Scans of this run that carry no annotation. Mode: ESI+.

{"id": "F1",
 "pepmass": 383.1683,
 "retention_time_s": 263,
 "mz": [151.040, 215.071, 233.084, 216.074, 123.040, 179.069, 255.123, 135.078, 113.060, 295.153, 121.063, 123.079, 137.058, 137.095, 163.076, 152.038, 187.075, 237.113, 209.076, 193.085, 107.085, 139.076, 207.097, 165.052, 191.070, 190.062, 251.124, 383.174],
 "intensity": [100, 57, 32, 12, 11, 10, 10, 9, 9, 8, 8, 8, 8, 7, 7, 7, 6, 6, 6, 6, 6, 5, 5, 5, 5, 5, 5, 4]}

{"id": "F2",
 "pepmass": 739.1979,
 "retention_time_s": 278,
 "mz": [381.095, 363.085, 382.098, 364.087],
 "intensity": [100, 61, 17, 11]}

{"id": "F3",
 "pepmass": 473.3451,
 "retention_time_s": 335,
 "mz": [473.344, 209.080, 123.043, 139.075, 193.082, 123.080, 263.127, 255.125, 111.078, 153.090, 251.123, 281.135, 237.111, 111.043, 225.075, 119.089, 195.099, 183.063, 179.074, 95.088, 371.295, 267.122, 207.099, 125.061, 109.066, 127.110, 205.115, 137.056],
 "intensity": [100, 8, 6, 5, 5, 5, 4, 4, 3, 3, 3, 3, 3, 3, 3, 3, 3, 3, 3, 3, 3, 3, 2, 2, 2, 2, 2, 2]}

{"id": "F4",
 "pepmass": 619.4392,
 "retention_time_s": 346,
 "mz": [619.441, 540.005, 558.017, 209.081, 329.156, 123.042, 265.108, 477.987, 123.080, 99.046, 253.108, 415.967, 393.976, 331.957, 455.984, 237.106, 313.161, 137.095, 617.441, 413.982, 195.099, 323.146, 291.121, 289.943, 277.180, 457.991, 475.981, 617.396],
 "intensity": [100, 13, 4, 3, 3, 3, 3, 3, 3, 2, 2, 2, 2, 2, 2, 2, 2, 2, 2, 2, 2, 2, 2, 2, 2, 2, 2, 2]}

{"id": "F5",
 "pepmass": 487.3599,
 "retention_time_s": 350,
 "mz": [487.359, 123.078, 123.041, 183.065, 97.066, 209.079, 197.075, 223.092, 137.096, 169.086, 283.117, 121.062, 325.158, 99.044, 235.128, 95.048, 181.082, 195.102, 224.096, 159.117, 207.103, 313.164, 110.103, 255.122, 196.107, 485.341, 125.097, 123.117],
 "intensity": [100, 6, 5, 5, 4, 4, 3, 3, 3, 3, 3, 3, 3, 3, 3, 3, 2, 2, 2, 2, 2, 2, 2, 2, 2, 2, 2, 2]}

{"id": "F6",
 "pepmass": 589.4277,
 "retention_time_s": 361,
 "mz": [589.428, 197.079, 329.159, 123.041, 137.056, 181.082, 195.099, 253.104, 209.079, 255.121, 223.093, 179.067, 139.073, 101.060, 211.098, 327.144, 587.396, 341.160, 121.059, 135.115, 165.052, 207.099, 251.127, 587.328, 164.083, 123.079, 267.120, 307.118],
 "intensity": [100, 8, 8, 8, 7, 7, 6, 6, 5, 5, 4, 4, 4, 4, 4, 4, 4, 4, 3, 3, 3, 3, 3, 3, 3, 3, 3, 3]}

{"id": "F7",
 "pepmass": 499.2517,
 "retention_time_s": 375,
 "mz": [123.042, 237.109, 195.101, 295.154, 181.085, 197.077, 255.124, 497.238, 183.064, 151.073, 139.076, 253.146, 137.059, 277.135, 251.126, 293.139, 123.080, 251.092, 253.108, 239.092, 125.021, 179.105, 193.085, 121.062, 311.145, 367.172, 177.090, 239.123],
 "intensity": [100, 67, 66, 60, 54, 46, 46, 38, 36, 28, 28, 27, 26, 25, 24, 24, 24, 23, 23, 21, 21, 19, 18, 18, 18, 18, 17, 17]}

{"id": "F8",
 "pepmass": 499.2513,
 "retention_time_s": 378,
 "mz": [123.041, 237.109, 181.084, 255.119, 123.081, 179.068, 197.078, 193.083, 295.152, 209.076, 309.166, 223.093, 253.104, 179.104, 251.123, 137.058, 183.060, 267.124, 297.127, 293.137, 253.144, 239.127, 121.062, 369.190, 367.172, 235.132, 221.117, 137.096],
 "intensity": [100, 71, 63, 57, 51, 47, 40, 40, 36, 36, 35, 34, 34, 33, 32, 32, 32, 31, 31, 26, 26, 26, 25, 24, 24, 23, 23, 23]}

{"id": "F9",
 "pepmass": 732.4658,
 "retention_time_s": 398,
 "mz": [732.466, 730.450, 676.403, 677.408, 123.042, 181.085, 329.156, 209.078, 255.120, 237.111, 197.081, 195.101, 193.085, 137.056, 184.074, 602.329, 385.184, 678.407, 269.138, 341.158, 387.201, 415.195, 253.103, 620.333, 425.210, 313.163, 267.120, 221.113],
 "intensity": [100, 9, 7, 2, 2, 2, 2, 1, 1, 1, 1, 1, 1, 1, 1, 1, 1, 1, 1, 1, 1, 1, 1, 1, 1, 1, 1, 1]}

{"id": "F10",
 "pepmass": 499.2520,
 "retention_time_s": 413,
 "mz": [123.042, 181.084, 255.122, 137.058, 195.100, 179.069, 223.093, 237.112, 209.079, 193.084, 253.103, 499.253, 295.148, 309.170, 177.089, 367.178, 369.188, 139.074, 267.119, 283.118, 163.074, 183.064, 293.136, 121.060, 197.078, 281.138, 307.149, 313.161],
 "intensity": [100, 73, 53, 50, 42, 38, 37, 36, 34, 30, 28, 27, 27, 27, 23, 22, 22, 21, 20, 20, 19, 19, 19, 18, 18, 18, 17, 17]}

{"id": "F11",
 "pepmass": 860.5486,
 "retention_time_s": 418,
 "mz": [860.549, 858.535, 804.486, 123.040, 137.056, 195.101, 193.085, 209.078, 181.084, 443.230, 164.079, 295.150, 237.111, 223.092, 255.120, 805.492, 267.121, 369.187, 179.066, 197.081, 481.235, 337.164, 325.164, 427.228, 265.107, 221.117, 269.132, 415.192],
 "intensity": [100, 14, 4, 3, 2, 2, 2, 2, 2, 1, 1, 1, 1, 1, 1, 1, 1, 1, 1, 1, 1, 1, 1, 1, 1, 1, 1, 1]}

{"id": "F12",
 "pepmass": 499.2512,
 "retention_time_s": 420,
 "mz": [123.042, 181.084, 237.112, 195.100, 255.121, 209.080, 137.058, 183.065, 267.121, 197.079, 223.095, 121.062, 325.163, 193.084, 295.150, 311.150, 499.250, 309.167, 253.142, 177.087, 251.127, 251.087, 237.146, 293.170, 239.091, 497.267, 221.113, 253.103],
 "intensity": [100, 64, 62, 50, 46, 43, 41, 40, 39, 38, 36, 33, 30, 27, 27, 26, 23, 23, 23, 21, 20, 19, 17, 17, 17, 16, 16, 16]}

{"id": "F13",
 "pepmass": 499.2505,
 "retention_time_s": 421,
 "mz": [123.041, 181.084, 137.057, 209.078, 499.254, 255.122, 251.125, 237.109, 195.098, 295.153, 197.077, 369.194, 223.096, 309.166, 267.123, 253.105, 177.089, 235.133, 163.073, 179.067, 121.064, 138.065, 367.172, 293.172, 139.072, 295.117, 238.116, 269.133],
 "intensity": [100, 91, 72, 64, 53, 49, 47, 46, 46, 40, 40, 38, 35, 33, 32, 31, 30, 30, 30, 29, 28, 28, 27, 26, 25, 25, 24, 24]}

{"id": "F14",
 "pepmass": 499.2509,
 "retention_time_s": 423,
 "mz": [123.042, 237.111, 181.084, 209.078, 137.057, 197.079, 223.091, 295.153, 253.105, 177.088, 499.248, 179.106, 255.122, 193.084, 163.074, 253.137, 251.128, 179.069, 195.099, 313.165, 369.191, 221.117, 211.096, 283.119, 235.134, 267.119, 183.064, 309.139],
 "intensity": [100, 61, 58, 39, 37, 34, 32, 32, 30, 29, 28, 28, 27, 25, 24, 23, 23, 22, 21, 21, 19, 19, 18, 18, 17, 17, 17, 17]}

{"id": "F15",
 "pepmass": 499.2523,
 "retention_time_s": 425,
 "mz": [123.041, 197.078, 181.082, 195.098, 237.110, 255.123, 295.152, 179.068, 137.057, 209.077, 267.120, 183.065, 193.087, 179.105, 253.104, 251.125, 499.251, 309.166, 223.094, 163.075, 239.127, 293.171, 497.279, 139.073, 325.162, 177.089, 165.051, 249.108],
 "intensity": [100, 70, 60, 60, 50, 45, 45, 44, 31, 30, 28, 28, 27, 26, 26, 23, 22, 22, 21, 19, 19, 19, 18, 18, 16, 16, 16, 16]}

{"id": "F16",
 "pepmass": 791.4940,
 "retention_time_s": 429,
 "mz": [791.493, 123.042, 137.058, 209.079, 197.079, 195.102, 735.432, 255.120, 369.190, 253.105, 311.144, 283.116, 313.160, 425.214, 265.106, 353.155, 237.112, 353.190, 403.193, 181.086, 367.169, 469.238, 329.164, 153.053, 179.068, 193.084, 429.205, 736.437],
 "intensity": [100, 6, 5, 4, 4, 4, 4, 3, 3, 3, 2, 2, 2, 2, 2, 2, 2, 2, 2, 2, 2, 2, 2, 2, 2, 2, 2, 2]}

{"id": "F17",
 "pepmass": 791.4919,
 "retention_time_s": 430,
 "mz": [791.493, 735.430, 123.041, 209.079, 137.058, 237.110, 195.100, 197.079, 329.157, 255.122, 269.137, 223.093, 181.086, 179.069, 211.095, 341.154, 415.197, 736.428, 443.216, 387.208, 253.103, 313.161, 311.147, 445.240, 267.120, 403.195, 419.202, 293.137],
 "intensity": [100, 6, 4, 3, 3, 3, 3, 2, 2, 2, 2, 2, 2, 2, 2, 2, 2, 1, 1, 1, 1, 1, 1, 1, 1, 1, 1, 1]}

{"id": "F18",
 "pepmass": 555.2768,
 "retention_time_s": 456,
 "mz": [123.041, 237.110, 295.154, 137.057, 181.083, 195.100, 255.121, 209.079, 253.103, 223.094, 235.135, 267.119, 311.148, 193.083, 197.076, 251.123, 177.090, 309.169, 297.131, 165.052, 283.117, 179.101, 211.091, 325.163, 179.068, 553.303, 279.119, 281.133],
 "intensity": [100, 90, 60, 58, 55, 47, 46, 44, 43, 38, 34, 34, 33, 33, 31, 29, 29, 27, 25, 23, 22, 22, 22, 21, 20, 20, 20, 20]}

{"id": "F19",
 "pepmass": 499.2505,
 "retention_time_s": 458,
 "mz": [123.042, 237.110, 255.122, 137.057, 179.067, 181.083, 121.062, 295.154, 193.081, 209.076, 197.078, 223.093, 235.128, 309.170, 253.106, 195.097, 497.269, 251.127, 497.238, 253.143, 325.164, 183.061, 499.252, 165.052, 237.146, 293.138, 369.194, 221.115],
 "intensity": [100, 71, 54, 49, 46, 46, 46, 43, 39, 34, 34, 33, 32, 28, 26, 25, 24, 24, 22, 21, 21, 21, 21, 20, 20, 19, 17, 17]}

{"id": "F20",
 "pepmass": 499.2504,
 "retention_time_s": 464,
 "mz": [123.041, 237.108, 255.122, 137.057, 181.083, 223.094, 295.152, 209.080, 235.131, 499.250, 309.167, 195.101, 197.076, 177.089, 221.114, 179.067, 497.271, 251.127, 121.060, 269.138, 367.169, 179.104, 351.179, 183.065, 325.161, 297.129, 309.130, 165.052],
 "intensity": [100, 80, 75, 74, 65, 63, 56, 56, 41, 37, 36, 34, 34, 33, 31, 30, 29, 27, 27, 27, 26, 24, 23, 23, 23, 20, 20, 19]}

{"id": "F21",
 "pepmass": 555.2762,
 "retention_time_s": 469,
 "mz": [123.042, 181.084, 195.098, 237.110, 209.081, 197.078, 251.126, 179.067, 193.083, 223.092, 137.059, 255.122, 221.116, 253.103, 309.168, 295.117, 235.129, 251.089, 553.288, 309.133, 329.157, 295.150, 269.136, 555.274, 239.087, 311.144, 283.116, 423.200],
 "intensity": [100, 71, 42, 41, 34, 29, 29, 27, 27, 25, 24, 23, 23, 23, 22, 22, 22, 21, 19, 19, 19, 18, 18, 18, 18, 18, 17, 17]}

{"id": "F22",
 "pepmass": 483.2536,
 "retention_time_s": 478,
 "mz": [123.042, 181.083, 295.151, 195.098, 209.077, 237.110, 481.243, 223.096, 253.106, 121.061, 251.125, 351.180, 293.138, 177.089, 137.057, 483.254, 179.070, 197.078, 251.087, 281.135, 221.118, 481.279, 193.084, 179.104, 267.119, 277.141, 207.099, 293.172],
 "intensity": [100, 84, 81, 79, 74, 65, 62, 57, 56, 50, 49, 46, 45, 45, 45, 44, 43, 41, 41, 41, 39, 39, 36, 35, 35, 35, 32, 32]}

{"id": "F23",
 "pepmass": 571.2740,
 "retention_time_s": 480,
 "mz": [123.042, 329.157, 181.085, 209.076, 137.057, 197.079, 255.119, 237.110, 295.153, 251.124, 313.162, 195.099, 211.097, 267.122, 193.083, 253.105, 251.093, 179.066, 325.163, 297.129, 309.131, 341.157, 569.294, 291.161, 383.207, 253.142, 221.115, 139.073],
 "intensity": [100, 82, 82, 78, 76, 70, 66, 63, 62, 59, 52, 45, 44, 39, 36, 36, 35, 34, 32, 31, 30, 30, 30, 29, 27, 27, 27, 26]}

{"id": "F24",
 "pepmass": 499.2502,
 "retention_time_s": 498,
 "mz": [123.041, 181.084, 255.122, 237.110, 195.099, 197.077, 223.096, 179.067, 209.078, 251.125, 499.251, 295.151, 193.082, 164.081, 137.055, 121.062, 267.118, 235.133, 253.141, 183.063, 253.103, 325.165, 369.192, 163.071, 179.105, 221.115, 293.170, 309.169],
 "intensity": [100, 63, 49, 43, 38, 32, 31, 30, 29, 24, 23, 23, 22, 21, 21, 20, 19, 19, 18, 18, 18, 17, 16, 16, 15, 14, 14, 14]}

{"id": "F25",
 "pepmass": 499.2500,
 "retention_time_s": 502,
 "mz": [123.041, 237.110, 181.081, 255.119, 195.098, 295.154, 137.058, 209.078, 197.080, 253.102, 179.068, 223.093, 165.052, 179.105, 499.253, 235.132, 267.122, 221.116, 121.062, 293.142, 251.126, 253.142, 265.108, 124.048, 239.126, 195.064, 293.175, 277.136],
 "intensity": [100, 75, 74, 68, 60, 56, 52, 48, 48, 43, 41, 38, 30, 30, 30, 29, 29, 28, 26, 25, 25, 25, 23, 23, 23, 22, 22, 21]}

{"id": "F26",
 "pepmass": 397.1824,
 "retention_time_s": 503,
 "mz": [209.077, 123.040, 223.094, 267.118, 181.084, 237.110, 397.187, 193.083, 197.081, 207.102, 251.085, 265.105, 137.058, 395.176, 191.068, 239.087, 221.116, 183.061, 295.154, 281.139, 283.118, 205.086, 165.051, 121.060, 177.088, 255.118, 179.072, 279.157],
 "intensity": [100, 94, 67, 67, 64, 61, 58, 57, 51, 47, 47, 44, 41, 40, 39, 39, 35, 32, 32, 30, 28, 27, 26, 25, 25, 24, 23, 23]}

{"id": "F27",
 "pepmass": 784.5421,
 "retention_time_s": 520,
 "mz": [122.096, 123.043, 237.108, 209.078, 195.097, 137.056, 329.155, 255.119, 425.212, 385.181, 123.099, 223.092, 251.124, 337.157, 427.231, 323.147, 395.205, 441.202, 369.185, 181.084, 367.171, 465.247, 453.217, 193.085, 293.146, 443.224, 253.104, 268.122],
 "intensity": [100, 15, 14, 13, 13, 11, 11, 10, 9, 9, 9, 9, 9, 8, 7, 7, 7, 7, 7, 7, 7, 7, 6, 6, 6, 6, 6, 6]}

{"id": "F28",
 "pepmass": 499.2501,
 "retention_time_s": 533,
 "mz": [123.042, 181.083, 237.110, 195.097, 209.079, 137.057, 179.070, 255.119, 295.153, 165.052, 309.164, 223.093, 293.134, 239.090, 235.131, 499.257, 267.120, 311.147, 251.126, 253.109, 125.021, 179.105, 121.063, 183.064, 369.192, 197.078, 164.079, 497.263],
 "intensity": [100, 70, 65, 54, 47, 44, 38, 38, 33, 32, 28, 28, 26, 25, 24, 23, 22, 21, 20, 19, 19, 19, 18, 18, 18, 18, 17, 17]}

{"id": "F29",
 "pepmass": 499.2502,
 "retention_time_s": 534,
 "mz": [123.041, 181.084, 255.119, 237.110, 195.099, 209.078, 137.057, 223.096, 197.078, 253.105, 179.069, 253.138, 121.061, 369.186, 499.254, 193.083, 497.265, 295.153, 183.064, 251.126, 235.129, 283.117, 249.105, 309.165, 139.073, 124.046, 235.095, 177.090],
 "intensity": [100, 83, 71, 58, 36, 34, 32, 30, 27, 27, 26, 26, 25, 24, 22, 21, 21, 21, 20, 20, 19, 18, 18, 17, 16, 15, 15, 14]}

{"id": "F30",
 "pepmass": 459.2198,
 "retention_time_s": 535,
 "mz": [457.349, 123.041, 197.081, 183.062, 255.120, 269.136, 179.068, 137.056, 164.080, 251.127, 121.061, 325.166, 253.100, 181.082, 209.077, 253.136, 267.121, 80.024, 95.047, 239.124, 194.084, 237.110, 223.096, 266.141, 457.288, 193.085, 329.161, 297.132],
 "intensity": [100, 55, 34, 32, 31, 30, 20, 19, 14, 14, 13, 13, 12, 12, 12, 11, 11, 10, 10, 10, 10, 9, 9, 9, 9, 9, 9, 9]}

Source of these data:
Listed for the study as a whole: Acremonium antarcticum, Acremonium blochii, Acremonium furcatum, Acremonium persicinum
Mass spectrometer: impact HD
Preparation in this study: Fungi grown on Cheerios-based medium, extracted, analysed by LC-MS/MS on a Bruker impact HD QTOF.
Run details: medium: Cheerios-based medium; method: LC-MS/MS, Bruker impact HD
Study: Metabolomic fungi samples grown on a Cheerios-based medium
